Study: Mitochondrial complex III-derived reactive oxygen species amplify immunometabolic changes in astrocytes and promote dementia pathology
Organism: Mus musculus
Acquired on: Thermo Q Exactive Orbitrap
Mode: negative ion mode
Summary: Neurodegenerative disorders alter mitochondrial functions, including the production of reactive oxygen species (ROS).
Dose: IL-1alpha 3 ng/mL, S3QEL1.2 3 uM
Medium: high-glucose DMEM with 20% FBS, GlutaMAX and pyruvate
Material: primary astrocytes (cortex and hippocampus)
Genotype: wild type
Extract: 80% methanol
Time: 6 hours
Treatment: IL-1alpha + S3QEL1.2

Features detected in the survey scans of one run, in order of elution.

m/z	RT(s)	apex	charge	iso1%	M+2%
168.018	615	2.2e5	-	-	-
182.032	615	1.8e5	-	-	-
165.971	615	1.8e5	-	-	-
223.020	615	1.6e5	-	-	-
298.023	615	1.4e5	-	-	-
272.018	615	1.3e5	-	-	-
86.025	615	1.0e5	-	-	-
321.017	615	9.8e4	-	-	-
205.989	615	8.6e4	-	-	-
445.082	615	8.3e4	-	-	-
89.027	615	8.2e4	-	-	-
322.090	615	8.1e4	-	-	-
202.072	615	7.7e4	-	-	-
103.004	615	7.4e4	-	-	-
164.035	615	6.5e4	-	-	-
353.089	615	6.1e4	-	-	-
199.170	615	5.7e4	-	-	-
361.007	616	2.3e5	-	-	-
281.977	616	1.7e5	-	-	-
159.066	616	1.2e5	-	-	-
403.555	616	9.4e4	-	-	-
370.078	616	7.9e4	-	-	-
450.128	616	7.3e4	-	-	-
241.010	616	6.5e4	-	-	-
216.928	616	5.2e4	-	-	-
406.902	616	4.9e4	-	-	-
126.056	616	4.8e4	-	-	-
167.968	616	4.1e4	-	-	-
301.058	617	2.1e5	-	-	-
314.017	617	1.1e5	-	-	-
191.056	617	9.1e4	-	-	-
236.992	617	4.2e4	-	-	-
168.030	617	3.3e4	-	-	-
243.966	619	2.7e5	-	-	-
227.065	619	2.4e5	-	-	-
436.112	619	2.4e5	-	-	-
276.063	619	2.1e5	-	-	-
208.985	619	1.1e5	-	-	-
365.135	619	7.4e4	-	-	-
568.154	619	7.4e4	-	-	-
